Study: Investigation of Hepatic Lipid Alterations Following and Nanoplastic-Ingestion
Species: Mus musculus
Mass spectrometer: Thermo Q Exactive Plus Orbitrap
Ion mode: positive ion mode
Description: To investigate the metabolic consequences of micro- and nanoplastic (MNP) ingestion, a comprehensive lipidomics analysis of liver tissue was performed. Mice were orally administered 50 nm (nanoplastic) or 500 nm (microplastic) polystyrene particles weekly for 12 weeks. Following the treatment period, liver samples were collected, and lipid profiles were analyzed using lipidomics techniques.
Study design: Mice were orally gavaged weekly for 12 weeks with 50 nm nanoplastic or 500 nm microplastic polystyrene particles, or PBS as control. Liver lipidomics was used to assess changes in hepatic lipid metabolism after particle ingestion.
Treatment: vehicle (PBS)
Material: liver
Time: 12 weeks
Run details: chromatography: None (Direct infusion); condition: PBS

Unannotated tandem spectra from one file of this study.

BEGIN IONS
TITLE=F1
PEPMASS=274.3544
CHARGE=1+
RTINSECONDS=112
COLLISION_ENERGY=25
88.0762 100
106.0866 97
256.2631 96
70.0659 33
57.0707 31
102.0918 25
END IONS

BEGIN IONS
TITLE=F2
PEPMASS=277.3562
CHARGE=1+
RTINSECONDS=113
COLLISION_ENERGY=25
221.1171 100
235.1691 37
57.0708 34
161.0961 24
203.1066 17
133.0648 15
165.0546 13
157.0496 11
179.1066 10
175.1117 8
235.1328 7
183.1169 7
159.1169 7
177.0910 5
137.0597 4
259.1691 4
219.1379 4
201.1274 4
END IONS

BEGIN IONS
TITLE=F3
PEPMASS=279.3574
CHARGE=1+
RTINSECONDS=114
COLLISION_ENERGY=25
149.0233 100
57.0707 12
205.0858 5
167.0339 2
END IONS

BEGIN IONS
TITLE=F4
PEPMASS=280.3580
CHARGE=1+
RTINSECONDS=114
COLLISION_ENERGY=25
149.0234 100
150.0267 97
57.0708 17
206.0892 8
58.0741 6
167.0339 3
119.0493 3
135.0805 3
101.0602 3
168.0372 3
205.0859 3
163.1117 3
END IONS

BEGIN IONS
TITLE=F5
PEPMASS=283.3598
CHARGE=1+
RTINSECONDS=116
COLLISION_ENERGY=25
89.0602 100
133.0859 60
177.1121 18
107.0706 5
239.1487 4
195.1226 4
57.0707 2
69.0706 2
END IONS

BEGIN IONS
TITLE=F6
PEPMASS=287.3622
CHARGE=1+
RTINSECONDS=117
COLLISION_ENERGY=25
111.1171 100
69.0706 38
199.1691 14
269.2258 3
55.0551 3
57.0707 3
59.0612 3
87.0446 3
105.0702 3
83.0861 3
101.0601 2
71.0862 2
224.9656 2
END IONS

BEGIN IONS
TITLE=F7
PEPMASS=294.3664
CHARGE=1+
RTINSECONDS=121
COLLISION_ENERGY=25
221.1171 100
203.1065 35
161.0961 29
277.1797 18
57.0708 17
165.0546 8
175.1118 4
179.1066 4
238.1437 2
END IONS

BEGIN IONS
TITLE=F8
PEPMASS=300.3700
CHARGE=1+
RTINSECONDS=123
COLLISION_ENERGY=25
283.1750 100
89.0603 61
133.0860 41
177.1121 16
282.2789 7
195.1227 3
239.1487 3
END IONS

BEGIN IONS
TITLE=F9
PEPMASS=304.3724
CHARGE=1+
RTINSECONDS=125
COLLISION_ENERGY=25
111.1171 100
199.1692 41
69.0706 25
71.0499 2
91.0547 2
END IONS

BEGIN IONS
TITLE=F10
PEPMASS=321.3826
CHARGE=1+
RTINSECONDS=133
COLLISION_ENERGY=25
135.0110 100
120.9956 83
102.9852 70
303.2316 64
57.0707 55
END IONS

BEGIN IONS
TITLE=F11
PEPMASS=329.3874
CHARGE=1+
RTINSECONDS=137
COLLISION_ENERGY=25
143.0161 100
55.0187 70
89.0061 26
115.0214 24
161.0266 5
73.0291 4
57.0707 3
71.0863 2
END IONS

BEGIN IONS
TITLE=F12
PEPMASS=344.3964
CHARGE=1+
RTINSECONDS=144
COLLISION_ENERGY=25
327.2009 100
89.0602 67
133.0859 49
177.1120 15
239.1486 3
221.1382 3
87.0446 3
283.1747 2
END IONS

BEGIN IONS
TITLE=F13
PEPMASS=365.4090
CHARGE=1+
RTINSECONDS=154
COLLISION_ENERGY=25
365.1569 100
365.2662 1
END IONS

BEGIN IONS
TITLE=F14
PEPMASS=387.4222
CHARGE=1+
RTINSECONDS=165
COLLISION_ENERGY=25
105.0702 100
121.0649 8
119.0493 5
331.1301 3
69.0342 2
END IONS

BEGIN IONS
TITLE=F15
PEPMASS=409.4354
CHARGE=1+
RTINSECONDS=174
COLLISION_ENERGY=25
409.1828 100
409.1626 25
END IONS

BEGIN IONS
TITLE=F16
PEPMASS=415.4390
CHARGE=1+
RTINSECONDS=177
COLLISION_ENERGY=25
119.0857 100
135.0804 7
END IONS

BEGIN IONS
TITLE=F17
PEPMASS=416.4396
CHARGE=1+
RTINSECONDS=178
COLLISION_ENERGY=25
119.0857 100
120.0890 58
135.0804 6
136.0837 3
END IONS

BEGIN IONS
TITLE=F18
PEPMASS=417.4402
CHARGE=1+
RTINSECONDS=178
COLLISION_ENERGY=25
119.0857 100
120.0890 64
121.0923 16
135.0804 6
136.0837 4
END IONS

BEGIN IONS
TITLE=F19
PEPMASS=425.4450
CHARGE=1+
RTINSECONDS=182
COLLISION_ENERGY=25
59.0612 100
322.3103 87
89.0602 87
408.3395 83
END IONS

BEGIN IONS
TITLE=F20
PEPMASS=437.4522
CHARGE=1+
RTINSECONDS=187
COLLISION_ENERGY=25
303.1198 100
END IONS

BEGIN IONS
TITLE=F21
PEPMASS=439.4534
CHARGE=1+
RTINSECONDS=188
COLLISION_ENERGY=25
327.0776 100
383.1401 70
57.0707 23
253.0703 5
181.0494 4
309.1328 3
89.0602 3
163.0752 3
207.0650 2
END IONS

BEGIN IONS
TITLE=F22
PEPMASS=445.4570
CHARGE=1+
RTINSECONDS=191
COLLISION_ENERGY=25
59.0612 100
359.0281 4
91.0579 3
429.0885 3
END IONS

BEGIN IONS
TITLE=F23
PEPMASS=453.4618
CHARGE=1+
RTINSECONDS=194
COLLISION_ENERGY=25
453.1671 100
453.2087 13
END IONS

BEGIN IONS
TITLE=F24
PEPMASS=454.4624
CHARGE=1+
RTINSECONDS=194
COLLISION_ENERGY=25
313.2733 100
179.9969 67
199.1328 52
436.2820 40
END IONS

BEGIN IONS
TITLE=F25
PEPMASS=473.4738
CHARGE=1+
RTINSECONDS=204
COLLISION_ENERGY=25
59.0612 100
END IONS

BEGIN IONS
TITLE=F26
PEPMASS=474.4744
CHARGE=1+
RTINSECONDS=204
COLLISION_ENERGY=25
59.0612 100
60.0646 8
87.0446 4
89.0603 3
60.0582 3
60.0565 2
END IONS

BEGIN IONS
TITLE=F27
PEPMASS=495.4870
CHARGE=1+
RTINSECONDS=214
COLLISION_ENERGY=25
327.0775 100
439.2027 94
383.1400 67
57.0707 28
89.0602 2
251.0463 2
END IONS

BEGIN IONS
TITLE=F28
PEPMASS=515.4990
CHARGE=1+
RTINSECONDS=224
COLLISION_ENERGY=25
143.0161 100
55.0187 59
329.2140 48
89.0061 32
115.0214 24
347.2245 8
161.0265 7
73.0291 5
57.0707 3
71.0862 2
END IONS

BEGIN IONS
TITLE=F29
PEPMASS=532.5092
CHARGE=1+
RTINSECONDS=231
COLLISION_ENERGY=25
515.4126 100
143.0161 100
55.0187 36
89.0061 22
329.2141 19
115.0215 18
161.0266 7
347.2247 4
73.0291 3
57.0707 2
END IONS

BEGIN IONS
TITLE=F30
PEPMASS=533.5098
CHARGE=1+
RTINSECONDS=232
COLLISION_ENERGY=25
516.4162 100
143.0161 82
55.0187 43
89.0061 22
144.0195 20
115.0215 16
330.2176 10
329.2142 8
161.0266 6
56.0221 4
73.0292 4
116.0248 3
90.0095 3
57.0707 2
END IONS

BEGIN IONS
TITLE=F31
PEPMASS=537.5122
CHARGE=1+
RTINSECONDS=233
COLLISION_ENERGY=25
299.0614 100
END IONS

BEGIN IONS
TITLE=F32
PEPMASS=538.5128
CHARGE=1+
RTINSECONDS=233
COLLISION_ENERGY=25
283.2628 100
264.2682 54
520.5086 45
299.0614 44
301.0581 37
89.0602 35
167.0553 28
124.0758 25
END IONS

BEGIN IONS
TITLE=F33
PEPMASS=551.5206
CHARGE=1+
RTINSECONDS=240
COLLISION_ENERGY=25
495.2653 100
439.2027 56
327.0775 49
383.1401 47
57.0707 19
71.0862 3
95.0860 3
81.0705 2
END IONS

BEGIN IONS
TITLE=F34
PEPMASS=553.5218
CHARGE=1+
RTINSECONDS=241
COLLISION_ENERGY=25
553.3684 100
END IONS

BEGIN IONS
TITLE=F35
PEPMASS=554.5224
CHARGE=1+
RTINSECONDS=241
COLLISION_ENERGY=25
89.0603 100
215.1277 80
END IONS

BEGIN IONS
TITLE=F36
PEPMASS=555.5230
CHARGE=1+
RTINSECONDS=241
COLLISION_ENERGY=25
89.0603 100
555.5301 94
141.1133 51
133.0860 39
59.0613 34
87.0446 34
57.0708 32
215.1278 29
END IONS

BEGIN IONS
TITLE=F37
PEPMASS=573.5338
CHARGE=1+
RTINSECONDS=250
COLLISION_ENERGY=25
59.0612 100
END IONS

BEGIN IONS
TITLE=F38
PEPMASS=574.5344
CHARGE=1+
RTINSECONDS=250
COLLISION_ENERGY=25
59.0613 100
60.0646 6
60.0565 3
199.1329 3
60.0583 2
END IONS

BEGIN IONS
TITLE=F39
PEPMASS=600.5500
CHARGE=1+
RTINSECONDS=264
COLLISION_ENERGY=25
186.2215 100
119.0857 13
57.0707 5
89.0602 4
71.0862 4
95.0860 4
81.0705 4
214.2526 4
67.0550 3
313.2733 3
314.2766 3
133.0859 3
85.1017 3
415.2111 2
END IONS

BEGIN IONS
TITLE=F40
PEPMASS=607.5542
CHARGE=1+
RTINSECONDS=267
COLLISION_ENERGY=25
495.2652 100
439.2025 51
383.1400 46
551.3276 43
327.0775 26
221.1104 13
57.0707 13
89.0602 2
END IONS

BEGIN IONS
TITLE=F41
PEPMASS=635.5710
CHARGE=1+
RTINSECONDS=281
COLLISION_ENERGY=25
221.1106 100
89.0603 5
59.0612 4
618.5168 3
133.0860 3
338.2768 2
337.2734 2
END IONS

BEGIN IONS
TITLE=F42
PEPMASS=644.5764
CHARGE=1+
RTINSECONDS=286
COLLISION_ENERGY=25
230.2476 100
130.1590 19
264.2682 6
258.2788 4
89.0602 3
626.4983 3
END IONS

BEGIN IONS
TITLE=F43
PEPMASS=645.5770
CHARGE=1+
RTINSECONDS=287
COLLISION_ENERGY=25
230.2477 100
231.2510 58
130.1591 22
131.1624 6
89.0602 6
627.5019 4
133.0860 3
264.2682 3
258.2789 3
265.2717 3
57.0707 2
259.2822 2
71.0863 2
END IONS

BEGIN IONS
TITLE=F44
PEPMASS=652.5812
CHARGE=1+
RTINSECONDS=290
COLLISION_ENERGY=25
238.0990 100
309.2784 25
89.0602 21
133.0859 13
207.0569 9
220.0885 8
125.0153 6
179.0621 5
87.0446 4
95.0860 3
57.0707 3
177.1120 3
67.0550 3
635.3842 3
81.0705 3
71.0863 3
91.0547 2
109.1015 2
END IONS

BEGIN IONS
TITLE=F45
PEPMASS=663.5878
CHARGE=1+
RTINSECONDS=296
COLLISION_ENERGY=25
495.2644 100
439.2020 69
551.3268 67
383.1395 50
607.3890 35
327.0771 19
57.0706 15
END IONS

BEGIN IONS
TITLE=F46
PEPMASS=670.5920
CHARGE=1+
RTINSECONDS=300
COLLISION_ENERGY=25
256.2631 100
105.0702 7
283.2628 7
653.4405 4
284.2944 4
119.0857 3
89.0602 3
END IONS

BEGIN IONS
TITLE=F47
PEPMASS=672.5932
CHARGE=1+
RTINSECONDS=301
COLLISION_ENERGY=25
258.2788 100
158.1903 28
257.2585 18
258.2427 12
256.2632 12
257.2664 11
89.0602 10
133.0859 6
286.3100 5
158.1539 5
672.5954 3
57.0707 3
71.0863 3
105.0702 3
87.0446 3
85.1017 2
END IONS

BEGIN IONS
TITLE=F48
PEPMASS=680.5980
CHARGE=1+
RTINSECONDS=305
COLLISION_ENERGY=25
663.4525 100
495.2654 49
551.3279 39
439.2027 36
607.3901 36
383.1401 16
57.0707 5
327.0776 3
END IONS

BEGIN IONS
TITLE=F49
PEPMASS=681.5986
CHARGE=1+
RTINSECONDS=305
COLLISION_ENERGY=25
664.4561 100
496.2688 39
608.3936 35
552.3314 34
440.2062 26
495.2654 16
439.2029 16
384.1436 9
383.1403 9
551.3279 9
57.0707 5
607.3906 4
89.0602 2
327.0777 2
END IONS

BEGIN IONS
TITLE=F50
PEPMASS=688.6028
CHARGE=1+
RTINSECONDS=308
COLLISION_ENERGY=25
174.1852 100
274.2738 38
89.0603 11
133.0860 6
215.1277 5
87.0446 4
173.0784 3
57.0707 2
71.0863 2
END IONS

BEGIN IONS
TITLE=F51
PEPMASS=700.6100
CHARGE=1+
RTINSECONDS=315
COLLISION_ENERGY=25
186.2215 100
286.3102 13
57.0707 4
286.2738 3
89.0602 3
199.1327 3
71.0863 3
END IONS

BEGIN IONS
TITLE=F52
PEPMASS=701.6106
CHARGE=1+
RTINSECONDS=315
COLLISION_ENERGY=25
186.2216 100
187.2248 37
286.3100 9
287.3134 7
184.0733 6
287.2692 6
57.0707 5
89.0602 4
71.0863 3
199.1328 3
255.2428 2
87.0446 2
286.2737 2
85.1017 2
213.2323 2
133.0860 2
215.1275 2
END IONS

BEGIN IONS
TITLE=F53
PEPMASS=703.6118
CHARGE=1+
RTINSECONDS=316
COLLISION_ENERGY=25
184.0732 100
86.0970 9
124.9999 4
89.0602 3
186.2214 2
END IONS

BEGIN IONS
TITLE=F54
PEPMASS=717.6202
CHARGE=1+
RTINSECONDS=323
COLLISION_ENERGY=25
184.0733 100
576.5063 27
202.2164 15
86.0970 9
203.2197 6
124.9999 4
81.0705 3
95.0860 3
89.0602 3
67.0550 2
57.0707 2
60.0816 2
71.0863 2
END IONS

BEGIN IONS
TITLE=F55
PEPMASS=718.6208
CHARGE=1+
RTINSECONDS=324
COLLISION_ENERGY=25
184.0731 100
86.0969 10
577.5183 5
124.9998 4
60.0816 2
END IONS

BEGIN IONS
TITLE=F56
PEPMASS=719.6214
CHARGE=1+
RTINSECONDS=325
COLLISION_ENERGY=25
184.0732 100
185.0765 15
86.0970 10
578.5219 6
124.9999 5
60.0816 2
END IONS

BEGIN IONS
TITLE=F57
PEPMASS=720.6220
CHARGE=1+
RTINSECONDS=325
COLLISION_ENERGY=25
184.0733 100
535.4717 16
185.0766 15
86.0970 9
186.0773 6
89.0602 5
124.9999 4
579.5250 4
133.0859 3
95.0860 2
60.0816 2
87.0446 2
81.0705 2
END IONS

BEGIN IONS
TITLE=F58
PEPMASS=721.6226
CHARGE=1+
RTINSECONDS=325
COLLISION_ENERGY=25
59.0612 100
184.0733 16
536.4752 4
185.0766 3
END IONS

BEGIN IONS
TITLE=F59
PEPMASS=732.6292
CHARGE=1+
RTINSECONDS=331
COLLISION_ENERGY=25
184.0731 100
86.0970 10
124.9999 5
105.0702 3
60.0816 3
END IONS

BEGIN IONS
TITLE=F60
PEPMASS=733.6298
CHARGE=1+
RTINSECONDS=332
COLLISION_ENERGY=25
184.0732 100
185.0765 14
86.0970 10
124.9999 5
105.0702 2
60.0816 2
END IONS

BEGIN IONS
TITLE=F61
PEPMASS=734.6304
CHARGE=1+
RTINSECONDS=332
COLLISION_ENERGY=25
184.0731 100
86.0969 10
124.9999 4
60.0816 2
215.1275 2
185.0764 2
END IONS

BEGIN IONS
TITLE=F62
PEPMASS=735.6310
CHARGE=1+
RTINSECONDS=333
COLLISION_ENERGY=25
184.0732 100
185.0765 15
221.1104 13
86.0970 10
124.9999 5
60.0816 2
215.1276 2
END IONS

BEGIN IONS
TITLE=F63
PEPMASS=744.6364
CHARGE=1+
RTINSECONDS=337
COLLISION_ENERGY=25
230.2476 100
603.5336 21
184.0732 11
95.0860 4
81.0705 4
57.0707 2
67.0550 2
END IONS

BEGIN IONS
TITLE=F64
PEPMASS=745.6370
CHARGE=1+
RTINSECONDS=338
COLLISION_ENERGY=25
230.2477 100
231.2510 46
604.5375 30
184.0733 17
81.0705 5
95.0860 4
67.0550 3
89.0603 3
57.0707 3
71.0863 3
197.0808 3
109.1015 2
199.1328 2
END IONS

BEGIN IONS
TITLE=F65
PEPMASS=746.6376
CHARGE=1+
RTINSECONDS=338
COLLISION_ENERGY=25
184.0733 100
230.2476 38
231.2509 17
605.5488 13
86.0970 9
89.0602 5
124.9999 4
199.1327 4
133.0859 3
232.2544 3
57.0707 3
81.0705 3
95.0860 3
71.0863 2
87.0446 2
60.0816 2
109.1015 2
67.0550 2
END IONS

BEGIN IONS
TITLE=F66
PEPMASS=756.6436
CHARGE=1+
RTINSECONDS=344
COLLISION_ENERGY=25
184.0731 100
86.0969 11
242.2838 6
124.9999 5
60.0816 3
END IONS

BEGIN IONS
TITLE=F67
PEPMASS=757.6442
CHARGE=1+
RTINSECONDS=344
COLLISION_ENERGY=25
184.0733 100
185.0766 12
86.0970 11
242.2839 5
124.9999 5
243.2873 2
60.0816 2
END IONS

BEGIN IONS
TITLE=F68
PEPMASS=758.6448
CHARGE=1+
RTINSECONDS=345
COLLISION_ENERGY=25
184.0731 100
86.0969 10
124.9998 5
60.0816 3
END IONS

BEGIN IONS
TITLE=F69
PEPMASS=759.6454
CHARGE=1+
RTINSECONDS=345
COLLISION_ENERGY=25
184.0731 100
185.0764 13
86.0969 11
124.9999 5
60.0816 3
END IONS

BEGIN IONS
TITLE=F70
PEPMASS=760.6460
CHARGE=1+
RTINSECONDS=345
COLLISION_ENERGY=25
184.0731 100
86.0970 10
124.9999 5
60.0816 3
185.0764 2
END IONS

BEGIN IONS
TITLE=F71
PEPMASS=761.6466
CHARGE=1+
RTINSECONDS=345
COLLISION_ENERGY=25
184.0731 100
185.0764 14
86.0969 10
124.9998 5
60.0816 3
END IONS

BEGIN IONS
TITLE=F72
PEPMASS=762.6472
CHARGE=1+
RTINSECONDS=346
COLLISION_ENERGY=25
184.0731 100
185.0764 23
86.0969 11
186.0772 9
124.9998 5
621.4863 3
60.0816 3
87.1003 2
END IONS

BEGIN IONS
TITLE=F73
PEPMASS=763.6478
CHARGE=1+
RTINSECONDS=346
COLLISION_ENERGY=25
184.0733 100
185.0766 30
186.0773 19
86.0970 12
622.4902 8
125.0000 5
87.1003 3
89.0603 3
60.0816 3
100.1125 3
187.0808 3
END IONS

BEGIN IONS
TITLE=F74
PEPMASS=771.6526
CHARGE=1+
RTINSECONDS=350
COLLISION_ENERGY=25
256.2632 100
257.2666 52
184.0733 33
257.2588 27
630.5519 21
95.0860 5
81.0705 4
57.0708 4
89.0603 4
71.0863 4
86.0970 4
67.0550 3
186.2216 3
342.3080 3
185.0766 3
628.5380 3
109.1015 3
93.0704 2
END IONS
